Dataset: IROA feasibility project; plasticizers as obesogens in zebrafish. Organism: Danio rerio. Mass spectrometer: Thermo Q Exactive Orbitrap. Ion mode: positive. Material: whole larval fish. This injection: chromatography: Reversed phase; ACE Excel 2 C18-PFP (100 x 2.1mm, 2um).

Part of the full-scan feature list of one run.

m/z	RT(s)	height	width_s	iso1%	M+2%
118.484	36	4.8e4	3	-	-
258.978	36	4.7e4	2	-	-
84.038	36	2.1e5	1	-	-
119.001	36	1.3e5	4	-	-
139.497	36	8.2e4	1	-	-
154.941	36	7.5e4	3	-	-
80.020	36	6.5e4	3	-	-
107.476	36	6.0e4	1	-	-
205.971	36	5.0e4	2	-	-
274.949	36	4.3e4	2	-	-
180.950	36	4.2e4	1	-	-
104.030	36	9.4e4	2	-	-
201.928	36	6.7e4	2	-	-
181.987	36	5.6e4	3	-	-
248.899	36	3.8e4	1	-	-
223.963	37	3.7e4	3	-	-
72.081	37	2.7e5	3	-	-
392.286	37	3.7e4	3	-	-
98.984	37	1.8e5	2	-	-
158.997	37	8.7e4	2	-	-
161.500	37	4.1e4	1	-	-
117.576	38	6.9e4	1	-	-
201.992	38	2.3e5	2	7	-
173.997	38	1.0e5	2	-	-
115.086	38	1.0e5	2	-	-
129.102	38	8.4e4	3	-	-
231.065	38	6.6e4	2	-	-
148.110	38	6.3e4	2	-	-
124.015	38	4.7e4	2	-	-
84.081	38	9.4e4	4	-	-
204.957	38	8.3e4	2	-	-
272.944	38	5.7e4	2	-	-
96.042	38	4.7e4	4	-	-
155.079	38	1.1e5	2	-	-
177.061	38	7.7e4	2	-	-
193.974	38	5.2e4	3	-	-
200.959	38	4.5e4	2	-	-
195.979	38	4.3e4	2	-	-
253.047	38	3.8e4	2	-	-
170.957	39	1.9e5	3	-	-
356.908	39	1.9e5	2	-	-
327.051	39	1.7e5	2	8	-
259.064	39	1.5e5	2	-	-
634.872	39	1.3e5	1	-	-
424.895	39	1.1e5	2	-	-
80.948	39	1.0e5	2	-	-
164.929	39	9.1e4	3	-	-
492.884	39	6.6e4	2	-	-
121.037	39	4.8e4	3	-	-
194.945	39	4.6e4	2	-	-
395.037	39	4.6e4	2	-	-
463.025	39	4.5e4	1	-	-
560.872	39	4.1e4	2	-	-
498.901	39	2.7e5	2	-	-
566.887	39	2.0e5	2	9	-
156.948	39	1.8e5	2	-	-
304.895	39	1.7e5	2	-	-
216.922	39	1.5e5	2	-	-
702.861	39	1.3e5	2	-	-
207.051	39	1.2e5	2	-	-
770.851	39	8.7e4	2	-	-
124.037	39	6.7e4	4	-	-
838.834	39	6.0e4	1	-	-
105.042	39	6.0e4	2	-	-
218.919	39	5.7e4	2	-	-
786.827	39	5.4e4	1	-	-
343.023	39	5.4e4	2	-	-
224.936	39	5.0e4	2	-	-
531.014	39	4.7e4	2	-	-
160.968	39	4.7e4	2	-	-
110.021	39	3.6e4	3	-	-
190.911	39	2.9e5	2	-	-
134.966	39	1.7e5	2	-	-
124.923	39	1.7e5	2	-	-
394.873	39	1.7e5	2	-	-
514.876	39	1.6e5	2	-	-
326.885	39	1.6e5	2	-	-
462.860	39	1.3e5	2	-	-
582.860	39	1.3e5	2	-	-
650.848	39	9.0e4	1	-	-
718.837	39	8.5e4	1	-	-
274.873	39	8.5e4	2	-	-
440.870	39	7.2e4	2	-	-
232.896	39	6.1e4	2	-	-
172.922	39	5.9e4	2	-	-
530.846	39	5.7e4	2	-	-
118.972	39	5.6e4	2	-	-
79.990	39	5.3e4	2	-	-
193.131	39	5.3e4	3	-	-
185.068	39	5.0e4	2	-	-
854.808	39	4.3e4	1	-	-
210.977	39	4.0e4	2	-	-
150.940	39	3.9e4	2	-	-
192.910	39	3.9e4	2	-	-
598.837	39	3.8e4	2	-	-
666.822	39	3.6e4	2	-	-
508.857	39	3.6e4	2	-	-
198.957	39	3.6e4	2	-	-
236.906	39	1.1e5	2	-	-
372.883	39	8.1e4	2	-	-
96.922	39	4.5e4	2	-	-
98.000	39	4.4e4	2	-	-
336.013	39	4.3e4	1	-	-
320.868	39	4.0e4	2	-	-
200.041	40	2.5e5	2	-	-
216.014	40	9.7e4	2	-	-
194.032	40	7.1e4	2	-	-
268.027	40	6.7e4	1	-	-
168.077	40	6.2e4	3	-	-
170.032	40	4.7e4	1	-	-
232.908	40	4.1e4	1	-	-
98.996	40	3.9e4	2	-	-
164.920	40	2.1e5	1	-	-
180.894	40	9.7e4	1	-	-
124.584	40	8.4e4	2	-	-
115.579	40	7.2e4	2	-	-
150.014	40	1.9e5	2	-	-
277.077	40	1.6e5	1	-	-
219.082	40	1.1e5	1	-	-
120.003	40	8.9e4	1	-	-
235.057	40	8.0e4	1	-	-
231.072	40	5.5e4	1	-	-
239.069	40	5.2e4	2	-	-
164.008	40	4.8e4	2	-	-
180.903	40	4.1e4	3	-	-
165.987	40	3.7e4	1	-	-
213.074	40	2.6e5	1	-	-
274.931	40	2.5e5	2	-	-
142.948	40	2.3e5	4	-	-
224.057	40	1.2e5	1	-	-
158.922	40	6.4e4	2	-	-
283.018	40	5.4e4	2	-	-
352.908	40	5.3e4	2	-	-
206.082	41	1.9e5	1	-	-
196.954	41	1.5e5	2	-	-
175.470	41	1.2e5	2	-	-
133.544	41	1.2e5	2	-	-
151.052	41	9.0e4	2	-	-
287.032	41	8.4e4	2	-	-
152.057	41	7.9e4	2	-	-
200.014	41	7.5e4	1	-	-
412.874	41	5.1e4	2	-	-
134.561	41	4.8e4	1	-	-
140.047	41	3.6e4	1	-	-
205.578	41	3.6e4	1	-	-
142.026	41	3.0e5	2	-	-
163.063	41	2.9e5	2	-	-
110.071	41	2.8e5	3	6	-
128.032	41	2.8e5	2	-	-
145.487	41	2.5e5	2	-	-
161.128	41	2.0e5	2	-	-
171.025	41	1.6e5	1	-	-
269.975	41	1.6e5	2	-	-
203.129	41	1.5e5	2	-	-
151.087	41	1.3e5	2	-	-
395.190	41	1.3e5	2	-	-
136.482	41	1.2e5	2	-	-
150.536	41	1.2e5	2	-	-
129.576	41	9.7e4	2	-	-
182.533	41	8.7e4	2	-	-
261.037	41	8.6e4	3	-	-
186.101	41	8.4e4	2	-	-
143.051	41	7.8e4	2	-	-
162.043	41	7.7e4	1	-	-
334.897	41	7.3e4	2	29	-
147.989	41	7.1e4	2	-	-
104.075	41	6.3e4	2	-	-
156.994	41	5.9e4	1	-	-
205.454	41	5.4e4	1	-	-
373.208	41	4.9e4	1	-	-
153.555	41	4.6e4	1	-	-
158.092	41	4.6e4	2	-	-
145.097	41	4.5e4	2	-	-
252.950	41	4.3e4	2	-	-
262.140	41	3.8e4	2	-	-
347.953	41	3.8e4	2	-	-
257.955	41	3.6e4	2	-	-
286.025	41	3.5e4	2	-	-
176.116	41	2.8e5	2	-	-
119.001	41	2.5e5	2	-	-
86.065	41	2.5e5	2	5	-
271.059	41	2.3e5	2	8	-
155.043	41	2.0e5	2	-	-
154.941	41	1.4e5	3	-	-
113.054	41	1.2e5	2	-	-
136.931	41	1.1e5	2	-	-
131.064	41	1.1e5	2	-	-
70.065	41	8.2e4	1	-	-
157.074	41	8.1e4	3	-	-
193.930	41	7.8e4	2	-	-
323.032	41	5.7e4	2	-	-
217.959	41	5.2e4	2	-	-
407.919	41	5.1e4	2	-	-
195.958	41	5.1e4	3	-	-
175.971	41	4.8e4	2	-	-
130.098	41	4.8e4	2	-	-
258.924	41	4.6e4	3	-	-
275.932	41	4.3e4	2	-	-
284.078	41	4.2e4	2	-	-
213.979	41	3.6e4	3	-	-
107.493	41	3.6e4	2	-	-
88.039	42	2.9e5	3	-	-
197.988	42	2.5e5	2	-	-
193.081	42	1.6e5	2	-	-
329.942	42	1.3e5	3	18	16
128.006	42	7.9e4	2	-	-
236.927	42	7.4e4	1	-	-
257.124	42	7.1e4	1	-	-
227.113	42	6.2e4	2	-	-
223.963	42	6.0e4	3	-	-
121.012	42	6.0e4	1	-	-
295.904	42	5.6e4	2	-	-
176.962	42	4.9e4	2	-	-
87.055	42	4.8e4	2	-	-
218.984	42	4.6e4	3	-	-
234.939	42	4.2e4	2	-	-
109.029	42	4.0e4	4	-	-
191.999	42	3.6e4	2	-	-
294.905	42	2.7e5	3	-	-
216.062	42	1.4e5	2	-	-
148.004	42	1.2e5	2	-	-
116.011	42	1.1e5	3	-	-
196.962	42	8.1e4	2	-	-
284.135	42	6.8e4	2	-	-
170.011	42	6.7e4	2	-	-
113.107	42	6.0e4	3	-	-
140.010	42	4.6e4	2	-	-
232.166	42	4.1e4	1	-	-
200.947	42	3.6e4	3	-	-
74.024	42	9.0e4	3	-	-
190.003	42	7.7e4	3	-	-
229.906	42	5.6e4	3	-	-
100.989	42	5.1e4	2	-	-
232.139	42	7.9e4	2	-	-
173.020	42	6.2e4	2	-	-
220.093	42	4.3e4	3	-	-
129.963	42	3.5e4	39	-	-
163.071	43	1.9e5	3	-	-
115.957	43	6.1e4	2	-	-
206.124	43	5.9e4	1	-	-
170.091	43	4.6e4	1	-	-
217.997	43	4.4e4	2	-	-
231.028	43	6.4e4	2	-	-
269.018	43	2.7e5	3	-	-
131.930	43	1.7e5	3	-	-
142.047	43	1.3e5	2	-	-
149.940	43	1.2e5	3	-	-
148.073	43	8.4e4	2	-	-
204.017	43	4.5e4	4	-	-
185.032	43	4.5e4	2	-	-
287.027	43	4.4e4	2	-	-
240.019	43	4.3e4	2	-	-
246.156	43	4.1e4	2	-	-
241.022	43	3.7e4	3	-	-
74.060	43	2.3e5	4	-	-
119.082	43	2.1e5	3	-	-
205.067	43	1.4e5	2	-	-
129.055	43	7.7e4	3	-	-
187.000	43	6.1e4	3	-	-
219.027	43	3.7e4	2	-	-
145.049	44	1.5e5	3	9	-
265.023	44	1.2e5	2	-	-
165.075	44	5.7e4	2	-	-
93.065	44	5.2e4	2	-	-
99.044	44	4.1e4	7	-	-
190.082	44	3.6e4	4	-	-
180.087	44	2.2e5	2	8	-
183.086	44	1.7e5	2	-	-
127.039	44	1.5e5	3	-	-
85.028	44	1.4e5	4	-	-
132.065	44	1.2e5	2	-	-
151.039	44	8.3e4	2	22	-
101.071	44	7.6e4	3	-	-
150.093	44	7.5e4	1	-	-
140.539	44	6.0e4	2	-	-
135.065	44	4.8e4	2	-	-
128.023	44	4.0e4	2	-	-
125.534	44	3.7e4	2	-	-
177.086	44	3.7e4	2	-	-
130.526	44	1.5e5	2	-	-
89.035	44	1.5e5	356	-	-
148.536	44	7.8e4	2	-	-
153.076	44	6.9e4	2	-	-
140.033	44	6.1e4	2	-	-
117.055	44	3.6e4	3	-	-
84.044	44	1.4e5	4	-	-
119.045	44	6.8e4	3	-	-
285.119	44	4.3e4	2	-	-
82.537	45	1.9e5	14	-	-
188.613	45	5.3e4	2	-	-
284.105	45	5.1e4	2	-	-
167.092	45	5.0e4	3	-	-
170.042	45	1.2e5	2	-	-
169.045	45	5.3e4	3	-	-
160.987	45	1.1e5	2	-	-
142.976	45	1.0e5	2	-	-
144.992	45	9.0e4	65	-	-
234.108	45	8.7e4	3	-	-
184.003	45	6.2e4	2	-	-
157.537	45	4.4e4	2	-	-
326.108	45	4.3e4	2	-	-
199.975	45	4.1e4	2	-	-
90.503	45	3.8e4	5	-	-
107.967	45	3.7e4	2	-	-
261.119	45	4.5e4	3	-	-
188.035	46	1.1e5	2	13	-
149.027	46	7.8e4	2	-	-
198.084	46	6.2e4	1	-	-
194.119	46	5.1e4	2	-	-
122.586	46	1.4e5	3	-	-
118.061	46	1.4e5	2	-	-
164.109	46	5.6e4	2	-	-
76.076	46	4.6e4	2	-	-
177.007	47	2.9e5	2	6	-
211.551	47	2.5e5	3	16	-
360.151	47	2.1e5	3	15	-
93.055	47	1.7e5	2	-	-
365.105	47	1.5e5	3	14	-
207.098	47	1.4e5	3	-	-
192.979	47	1.2e5	2	-	-
112.028	47	1.2e5	2	-	-
189.134	47	9.6e4	3	-	-
107.031	47	7.0e4	3	-	-
75.044	47	5.9e4	2	-	-
237.062	47	5.3e4	2	-	-
93.020	47	3.9e4	2	-	-
200.044	47	1.2e5	3	14	-
220.557	47	4.8e4	3	-	-
204.097	47	4.5e4	5	-	-
172.094	47	3.6e4	1	-	-
164.128	47	3.1e5	2	7	-
310.112	47	2.1e5	2	12	-
195.047	48	1.1e5	3	-	-
177.135	48	8.0e4	2	-	-
292.103	48	5.2e4	3	-	-
356.076	48	4.4e4	2	-	-
274.092	48	3.6e4	2	-	-
143.579	48	9.4e4	3	-	-
87.044	48	8.6e4	3	-	-
86.060	48	5.9e4	3	-	-
235.164	48	4.8e4	2	-	-
137.527	48	4.5e4	2	-	-
90.548	48	4.2e4	7	-	-
159.051	48	1.8e5	2	-	-
134.117	48	6.4e4	2	-	-
116.046	48	4.3e4	2	-	-
152.584	48	4.1e4	2	-	-
181.033	48	3.6e4	2	-	-
113.032	48	9.6e4	2	-	-
114.055	48	6.6e4	9	-	-
128.521	48	5.3e4	2	-	-
205.081	48	4.2e4	3	-	-
148.113	49	8.4e4	3	-	-
225.120	49	6.9e4	2	21	-
132.004	49	7.8e4	279	-	-
191.102	49	8.6e4	3	-	-
97.968	49	4.3e4	67	-	-
115.086	50	1.2e5	2	-	-
105.104	50	9.9e4	3	-	-
82.022	50	3.6e4	19	-	-
126.972	50	4.1e4	140	-	-
70.065	50	1.3e5	2	-	-
90.503	50	4.0e4	10	-	-
145.049	51	2.4e5	4	-	-
527.159	51	2.1e5	3	21	5
522.201	51	1.9e5	4	19	6
325.113	51	1.7e5	4	14	-
138.052	51	1.1e5	2	-	-
204.171	51	9.4e4	4	10	-
589.128	51	4.2e4	4	-	-
97.029	51	2.8e5	5	5	-
221.112	51	4.0e4	2	-	-
148.096	51	3.6e4	2	-	-
85.028	51	2.1e5	4	6	-
129.102	51	1.4e5	2	-	-
280.051	51	6.2e4	4	24	-
109.029	51	4.3e4	4	-	-
482.184	51	3.6e4	2	-	-
127.039	51	2.5e5	4	-	-
272.566	51	2.2e5	4	27	-
196.081	51	1.3e5	2	-	-
211.551	51	7.9e4	3	38	-
360.149	51	6.5e4	2	-	-
264.076	51	3.6e4	4	-	-
200.044	52	9.3e4	3	19	-
191.038	52	3.8e4	2	-	-
248.124	52	1.5e5	3	10	-
147.076	52	1.2e5	2	-	-
90.548	52	4.0e4	22	-	-
161.092	53	1.8e5	2	8	-
112.062	53	7.3e4	3	-	-
166.107	53	6.0e4	2	-	-
91.524	53	5.6e4	54	-	-
117.102	53	9.2e4	3	-	-
274.157	53	8.8e4	2	-	-
291.165	53	7.1e4	2	-	-
136.092	53	2.0e5	2	-	-
173.051	53	1.3e5	3	-	-
288.147	53	1.2e5	2	-	-
139.067	53	1.1e5	3	-	-
